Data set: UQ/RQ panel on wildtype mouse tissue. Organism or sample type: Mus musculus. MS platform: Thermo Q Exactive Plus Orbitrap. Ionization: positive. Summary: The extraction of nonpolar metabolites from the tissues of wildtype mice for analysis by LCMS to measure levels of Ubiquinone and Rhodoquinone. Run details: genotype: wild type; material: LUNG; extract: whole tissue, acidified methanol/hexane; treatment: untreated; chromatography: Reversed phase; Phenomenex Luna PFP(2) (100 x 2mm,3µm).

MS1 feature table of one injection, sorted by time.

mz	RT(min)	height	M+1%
778.576	9.65	1.7e4	-
881.657	9.65	3.8e4	-
886.703	9.65	3.6e4	-
611.355	9.65	2.6e4	35
861.613	9.65	2.4e4	59
892.693	9.65	2.4e4	-
649.442	9.65	2.4e4	-
643.364	9.65	2.4e4	-
836.577	9.65	2.2e4	-
889.651	9.65	2.1e4	53
619.431	9.65	2.1e4	-
929.698	9.65	1.9e4	-
926.709	9.65	1.9e4	-
940.754	9.65	1.8e4	-
906.647	9.65	1.8e4	-
845.624	9.65	1.6e4	-
856.655	9.65	1.6e4	-
841.677	9.66	2.5e4	-
817.603	9.66	1.7e4	-
688.523	9.66	1.6e4	-
732.557	9.66	1.5e4	-
901.694	9.66	1.5e4	-
936.717	9.66	3.6e4	-
665.461	9.66	3.2e4	-
882.666	9.66	2.8e4	-
841.688	9.66	2.4e4	-
887.709	9.66	2.2e4	-
679.477	9.66	2.2e4	-
949.656	9.66	2.2e4	-
945.730	9.66	2.1e4	-
926.695	9.66	1.7e4	-
952.695	9.66	1.6e4	-
662.735	9.66	1.6e4	-
889.666	9.67	2.1e4	-
866.691	9.67	1.8e4	-
915.707	9.67	2.7e4	-
871.734	9.67	2.6e4	57
918.711	9.67	2.5e4	-
925.715	9.67	2.5e4	-
813.618	9.67	1.9e4	-
635.466	9.67	1.8e4	-
747.528	9.67	1.7e4	-
626.407	9.67	1.6e4	-
840.677	9.67	1.6e4	-
610.611	9.67	2.8e4	47
681.496	9.67	2.0e4	-
658.509	9.67	1.7e4	-
644.498	9.68	2.3e4	-
737.555	9.68	2.0e4	-
788.605	9.68	1.5e4	-
905.641	9.68	2.2e4	-
655.383	9.68	1.8e4	-
621.426	9.69	2.6e4	-
879.596	9.69	2.3e4	-
750.527	9.69	1.9e4	-
814.647	9.69	1.6e4	-
892.705	9.69	2.2e4	-
693.458	9.69	1.8e4	-
842.694	9.69	1.6e4	-
927.722	9.69	1.5e4	-
918.715	9.69	1.6e4	-
802.591	9.70	2.0e4	-
608.387	9.70	1.9e4	-
649.437	9.70	1.9e4	-
613.348	9.70	1.7e4	-
687.403	9.70	1.6e4	-
652.436	9.70	1.7e4	-
800.567	9.70	4.0e4	-
808.612	9.70	2.9e4	-
665.447	9.70	2.3e4	-
638.659	9.70	1.9e4	-
871.468	9.71	4.1e4	55
767.575	9.71	3.8e4	-
810.625	9.71	3.0e4	-
823.460	9.71	2.7e4	-
828.469	9.71	2.5e4	-
816.531	9.71	2.2e4	-
773.565	9.71	2.2e4	-
825.459	9.71	2.2e4	-
812.499	9.71	2.0e4	-
786.484	9.71	1.8e4	-
637.557	9.71	1.8e4	43
795.436	9.71	1.7e4	-
751.542	9.71	4.1e4	-
833.470	9.71	3.9e4	-
834.636	9.71	3.6e4	-
783.572	9.71	3.5e4	-
749.527	9.71	2.9e4	-
731.567	9.71	2.6e4	-
812.637	9.71	2.3e4	-
762.604	9.71	2.1e4	-
784.592	9.71	2.0e4	-
858.696	9.71	1.9e4	63
869.470	9.71	1.6e4	-
834.464	9.71	4.4e4	-
827.477	9.71	3.9e4	-
847.466	9.71	3.7e4	78
818.587	9.71	3.1e4	-
800.574	9.71	2.7e4	-
870.724	9.71	2.6e4	-
855.482	9.71	2.5e4	-
658.696	9.71	2.4e4	53
934.398	9.71	2.0e4	-
801.474	9.71	1.8e4	-
805.462	9.71	1.7e4	-
871.706	9.71	1.5e4	-
759.457	9.71	3.7e4	-
648.676	9.71	3.0e4	43
889.481	9.71	3.0e4	-
826.464	9.71	2.7e4	-
984.420	9.71	2.7e4	76
821.455	9.71	2.6e4	-
621.752	9.71	2.6e4	-
851.470	9.71	2.0e4	-
680.693	9.71	1.9e4	62
692.921	9.71	1.5e4	-
958.393	9.72	2.7e4	-
622.747	9.72	2.4e4	-
758.452	9.72	2.0e4	-
976.410	9.72	1.9e4	-
823.483	9.72	1.9e4	-
908.395	9.72	1.7e4	-
676.683	9.72	1.5e4	-
623.746	9.72	3.0e4	60
647.676	9.72	2.3e4	-
838.504	9.72	2.1e4	-
846.606	9.72	1.7e4	-
612.720	9.72	1.7e4	61
894.708	9.72	1.7e4	-
663.339	9.72	1.6e4	47
635.768	9.72	1.5e4	-
632.776	9.72	4.3e4	52
622.756	9.72	2.5e4	-
626.779	9.72	2.3e4	-
869.696	9.72	1.8e4	-
690.729	9.72	1.7e4	-
604.778	9.72	1.7e4	-
678.694	9.72	1.7e4	-
620.756	9.72	1.6e4	-
661.722	9.72	1.5e4	-
619.312	9.72	1.5e4	-
631.781	9.72	3.3e4	-
689.731	9.72	2.2e4	-
657.986	9.72	1.8e4	46
636.764	9.72	1.8e4	-
852.485	9.73	3.0e4	-
948.570	9.73	1.9e4	-
606.791	9.73	1.9e4	-
602.784	9.73	1.7e4	-
851.496	9.73	1.7e4	-
761.595	9.73	2.8e4	-
832.496	9.73	2.4e4	-
845.439	9.73	2.1e4	-
625.764	9.73	2.0e4	-
861.490	9.73	1.9e4	-
627.777	9.73	1.6e4	61
616.796	9.73	1.5e4	-
783.565	9.73	2.9e4	-
760.458	9.74	3.3e4	41
947.568	9.74	2.2e4	-
899.496	9.74	2.2e4	53
787.473	9.74	1.5e4	-
889.466	9.74	2.3e4	-
784.482	9.74	1.9e4	-
874.488	9.74	1.9e4	-
732.418	9.74	1.7e4	74
943.481	9.74	2.9e4	-
845.448	9.74	2.6e4	-
734.563	9.74	2.3e4	-
872.475	9.74	2.3e4	-
881.509	9.74	1.6e4	-
895.719	9.74	1.6e4	-
810.496	9.75	4.2e4	-
852.493	9.75	3.5e4	-
808.483	9.75	3.2e4	-
802.477	9.75	1.5e4	-
751.539	9.75	3.0e4	-
928.771	9.75	2.2e4	-
801.458	9.75	1.6e4	-
834.603	9.75	3.8e4	-
893.459	9.75	2.4e4	-
851.480	9.75	1.6e4	-
735.571	9.75	1.6e4	-
897.498	9.75	1.5e4	-
822.469	9.75	1.5e4	-
808.585	9.75	3.4e4	-
870.707	9.75	2.6e4	-
856.503	9.75	2.5e4	-
892.473	9.75	2.2e4	-
846.459	9.75	2.1e4	-
828.475	9.75	2.0e4	-
858.518	9.75	1.6e4	-
878.498	9.75	1.6e4	-
894.484	9.75	1.6e4	76
731.580	9.76	4.1e4	-
757.560	9.76	2.3e4	-
858.696	9.76	1.9e4	50
870.473	9.76	1.8e4	-
891.479	9.76	1.8e4	-
942.470	9.76	1.6e4	-
945.490	9.76	3.8e4	-
943.490	9.76	3.8e4	-
732.563	9.76	3.1e4	-
757.569	9.76	2.3e4	-
946.509	9.76	2.1e4	-
869.457	9.76	1.9e4	-
875.494	9.76	1.8e4	-
742.542	9.76	1.6e4	-
758.574	9.76	4.1e4	-
734.575	9.76	3.3e4	-
800.579	9.76	1.9e4	-
675.498	9.76	2.5e4	-
655.565	9.77	4.3e4	-
762.611	9.77	4.0e4	39
726.537	9.77	3.1e4	-
784.499	9.77	1.9e4	-
835.623	9.77	1.9e4	-
714.516	9.77	1.8e4	-
834.509	9.77	4.3e4	-
716.554	9.77	3.1e4	-
857.509	9.77	1.5e4	-
761.595	9.77	3.5e4	-
611.542	9.77	1.7e4	45
630.553	9.77	1.7e4	-
827.487	9.77	1.7e4	-
916.460	9.77	1.6e4	-
832.481	9.78	3.2e4	-
815.703	9.78	2.3e4	-
773.549	9.78	2.2e4	-
759.579	9.78	2.0e4	-
925.516	9.78	1.9e4	-
859.526	9.78	1.6e4	-
701.517	9.78	1.5e4	-
939.474	9.78	1.5e4	-
869.477	9.78	1.5e4	-
787.607	9.78	3.9e4	-
818.585	9.78	3.2e4	-
676.519	9.78	2.4e4	42
653.549	9.78	1.8e4	52
814.543	9.78	1.8e4	-
810.503	9.79	3.7e4	-
838.554	9.79	3.7e4	-
723.515	9.79	3.2e4	-
840.581	9.79	1.8e4	-
846.620	9.79	1.7e4	-
651.534	9.79	3.7e4	58
859.544	9.79	2.5e4	-
889.578	9.79	2.0e4	-
819.591	9.79	2.0e4	-
775.557	9.79	1.8e4	-
835.602	9.79	1.8e4	-
625.519	9.79	3.4e4	-
630.552	9.79	1.7e4	-
883.533	9.80	1.7e4	-
872.483	9.80	1.6e4	-
763.605	9.80	1.5e4	-
813.540	9.80	1.8e4	-
846.468	9.81	1.8e4	-
942.489	9.81	3.3e4	-
601.521	9.81	3.0e4	-
885.564	9.81	1.9e4	-
890.639	9.81	1.7e4	-
868.468	9.81	3.0e4	65
625.394	9.81	1.8e4	-
623.504	9.82	4.3e4	-
808.595	9.82	2.8e4	-
889.601	9.82	2.0e4	-
844.464	9.82	2.6e4	-
866.455	9.82	1.7e4	-
626.523	9.82	1.6e4	-
630.548	9.82	1.8e4	-
842.451	9.83	2.9e4	-
624.507	9.83	2.0e4	-
810.505	9.83	2.3e4	-
944.506	9.83	1.8e4	58
890.463	9.83	1.6e4	-
886.474	9.84	1.8e4	-
818.451	9.85	1.8e4	47
843.460	9.85	1.6e4	-
731.601	9.85	2.6e4	-
944.490	9.85	1.5e4	-
911.572	9.85	1.5e4	-
913.456	9.86	1.5e4	-
732.540	9.86	1.6e4	-
705.561	9.88	1.6e4	-
731.588	9.89	2.5e4	-
810.534	9.91	1.6e4	-
808.595	9.93	2.5e4	-
820.591	9.94	1.7e4	-
705.563	9.95	1.5e4	-
808.595	9.96	2.8e4	-
732.554	9.97	1.7e4	-
731.604	9.97	2.6e4	-
731.586	9.98	2.4e4	-
738.515	9.98	1.6e4	-
767.555	9.98	2.2e4	-
786.607	9.99	3.0e4	-
772.541	9.99	1.9e4	-
814.537	9.99	1.8e4	-
840.572	9.99	1.7e4	-
726.537	10.01	2.0e4	-
801.562	10.01	2.5e4	71
798.554	10.01	3.0e4	-
880.506	10.01	1.5e4	-
881.508	10.02	2.5e4	58
841.563	10.02	1.5e4	-
819.582	10.02	2.7e4	-
822.532	10.02	2.1e4	54
788.516	10.02	1.8e4	-
885.551	10.02	1.7e4	-
697.479	10.02	1.5e4	-
772.523	10.02	2.5e4	48
808.592	10.02	1.9e4	-
828.556	10.03	3.2e4	57
859.541	10.03	2.4e4	-
931.528	10.03	3.1e4	67
840.558	10.03	2.6e4	-
907.517	10.03	1.6e4	73
858.525	10.03	2.8e4	-
808.487	10.03	2.3e4	-
814.533	10.04	2.3e4	-
813.538	10.04	2.1e4	-
798.563	10.04	2.8e4	-
906.618	10.05	1.8e4	-
731.602	10.05	1.5e4	-
767.562	10.06	2.1e4	-
816.547	10.07	1.6e4	46
813.534	10.07	1.5e4	-
925.518	10.07	1.5e4	-
834.536	10.07	1.8e4	-
808.577	10.07	2.3e4	-
835.527	10.07	1.5e4	-
731.603	10.10	2.4e4	-
757.566	10.10	1.6e4	-
786.607	10.11	3.0e4	-
731.586	10.11	2.2e4	-
684.204	10.12	1.9e4	-
772.564	10.12	1.5e4	-
786.626	10.13	3.3e4	-
859.536	10.13	1.8e4	-
762.618	10.14	2.3e4	-
772.575	10.14	1.7e4	-
767.559	10.16	2.4e4	-
889.580	10.16	1.7e4	-
810.539	10.17	1.5e4	-
772.562	10.18	1.8e4	-
767.561	10.20	2.4e4	-
772.579	10.20	1.8e4	-
813.538	10.22	1.8e4	-
757.560	10.22	1.6e4	-
810.531	10.23	1.5e4	64
835.600	10.23	1.5e4	-
772.567	10.24	1.8e4	-
772.579	10.24	1.9e4	-
708.502	10.24	1.6e4	-
731.589	10.25	2.5e4	-
820.594	10.26	1.6e4	-
810.544	10.27	1.7e4	-
885.549	10.27	1.6e4	-
762.599	10.28	1.5e4	-
813.538	10.28	2.0e4	-
787.618	10.29	1.7e4	-
805.594	10.29	1.7e4	-
902.574	10.30	1.5e4	-
757.559	10.31	1.9e4	-
820.592	10.33	1.5e4	-
772.584	10.34	1.6e4	-
810.548	10.34	1.5e4	-
810.537	10.35	1.6e4	-
772.578	10.38	1.5e4	-
731.603	10.39	2.3e4	-
889.576	10.40	1.5e4	-
731.591	10.41	2.2e4	-
813.536	10.41	1.7e4	-
772.588	10.42	2.0e4	-
906.618	10.42	1.6e4	-
705.570	10.46	1.5e4	-
731.590	10.47	2.5e4	-
810.541	10.47	1.8e4	-
762.600	10.48	1.9e4	-
772.582	10.52	1.6e4	-
906.618	10.53	1.6e4	-
601.522	10.53	2.4e4	-
708.502	10.53	1.9e4	-
822.613	10.54	1.5e4	-
810.544	10.56	1.5e4	-
906.619	10.56	1.6e4	-
731.601	10.58	2.3e4	-
731.601	10.60	2.1e4	-
690.508	10.61	4.0e4	-
832.609	10.61	1.7e4	-
822.612	10.62	1.8e4	-
731.588	10.63	2.4e4	-
691.512	10.64	1.7e4	-
731.603	10.64	2.4e4	-
828.555	10.65	1.7e4	-
906.618	10.65	1.5e4	-
772.591	10.65	2.1e4	-
787.613	10.66	1.7e4	-
789.640	10.67	2.5e4	-
